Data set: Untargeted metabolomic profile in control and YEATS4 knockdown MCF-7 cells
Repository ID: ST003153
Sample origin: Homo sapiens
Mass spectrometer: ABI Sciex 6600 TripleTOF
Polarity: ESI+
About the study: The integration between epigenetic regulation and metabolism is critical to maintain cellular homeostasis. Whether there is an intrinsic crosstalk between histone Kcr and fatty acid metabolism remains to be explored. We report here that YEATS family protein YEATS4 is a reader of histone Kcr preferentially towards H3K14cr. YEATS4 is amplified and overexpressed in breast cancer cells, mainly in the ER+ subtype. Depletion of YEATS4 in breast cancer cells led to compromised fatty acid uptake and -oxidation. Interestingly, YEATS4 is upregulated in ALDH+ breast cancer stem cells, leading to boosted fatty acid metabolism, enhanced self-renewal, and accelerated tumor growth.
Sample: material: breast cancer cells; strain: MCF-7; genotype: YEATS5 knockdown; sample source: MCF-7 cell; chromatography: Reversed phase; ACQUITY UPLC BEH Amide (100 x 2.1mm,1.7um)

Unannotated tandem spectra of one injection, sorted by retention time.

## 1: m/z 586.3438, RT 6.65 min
54.081 → 333
70.065 → 333
72.071 → 333
86.099 → 667
129.069 → 333
136.072 → 333
152.201 → 333
171.962 → 333
177.126 → 667
179.050 → 667
180.099 → 667
369.192 → 1000
386.243 → 667
582.071 → 667

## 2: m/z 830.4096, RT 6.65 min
46.978 → 75
120.087 → 75
125.143 → 75
150.033 → 75
156.071 → 75
216.136 → 75
297.364 → 75
315.052 → 75
321.105 → 75
344.984 → 75
360.226 → 75
586.351 → 150
612.330 → 150
830.408 → 1000

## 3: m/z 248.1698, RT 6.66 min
56.051 → 75
74.061 → 301
82.031 → 75
84.084 → 1000
86.082 → 75
87.050 → 75
97.046 → 75
98.035 → 75
119.042 → 75
123.033 → 75
124.040 → 75
130.090 → 518
147.121 → 151
150.031 → 151

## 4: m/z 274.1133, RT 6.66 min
44.051 → 97
56.049 → 97
84.046 → 146
99.060 → 332
102.056 → 195
123.058 → 97
125.073 → 244
130.053 → 146
135.059 → 97
153.069 → 195
169.063 → 1000
171.081 → 556
181.064 → 244
199.076 → 423

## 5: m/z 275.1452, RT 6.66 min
60.062 → 400
70.068 → 800
82.033 → 400
84.084 → 600
95.062 → 600
99.056 → 600
100.043 → 400
112.094 → 600
115.094 → 400
116.076 → 1000
126.077 → 600
171.083 → 600
175.123 → 600
199.078 → 600

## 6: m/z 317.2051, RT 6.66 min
70.069 → 207
88.090 → 207
115.091 → 311
116.071 → 415
129.111 → 207
147.085 → 1000
158.096 → 207
172.114 → 207
175.126 → 207
203.160 → 207
204.142 → 207
211.127 → 207
215.119 → 207
238.154 → 207

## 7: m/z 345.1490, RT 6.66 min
70.068 → 967
98.985 → 185
127.089 → 185
129.109 → 185
136.062 → 185
152.038 → 278
168.012 → 185
183.129 → 185
195.077 → 185
198.028 → 185
199.030 → 463
253.036 → 370
310.065 → 1000
328.075 → 370

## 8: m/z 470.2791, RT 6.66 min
70.068 → 207
129.104 → 165
136.016 → 41
192.070 → 83
208.069 → 83
213.133 → 1000
258.161 → 83
291.080 → 83
295.100 → 443
310.063 → 83
323.090 → 124
337.215 → 124
341.240 → 83
355.223 → 83

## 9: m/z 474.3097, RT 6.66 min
60.083 → 33
70.069 → 22
84.083 → 33
86.099 → 22
129.104 → 259
130.092 → 33
143.120 → 22
171.114 → 22
179.052 → 22
189.163 → 87
230.161 → 83
244.175 → 43
323.186 → 68
474.312 → 1000

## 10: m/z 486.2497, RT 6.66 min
70.068 → 91
104.108 → 91
112.095 → 136
116.074 → 91
129.108 → 136
185.097 → 91
189.161 → 136
215.078 → 136
258.127 → 136
272.196 → 182
371.191 → 136
389.193 → 182
474.302 → 340
486.252 → 1000

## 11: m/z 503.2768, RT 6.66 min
70.066 → 233
113.117 → 78
129.124 → 78
151.010 → 78
174.929 → 78
175.110 → 78
181.073 → 78
184.076 → 78
198.098 → 78
199.026 → 78
245.140 → 156
355.088 → 156
486.258 → 233
503.276 → 1000

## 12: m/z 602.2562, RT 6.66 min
70.063 → 117
213.092 → 233
240.110 → 117
241.097 → 117
258.112 → 291
327.134 → 1000
345.151 → 291
399.238 → 175
408.252 → 291
456.185 → 233
474.192 → 175
584.251 → 175
585.209 → 175
602.262 → 975
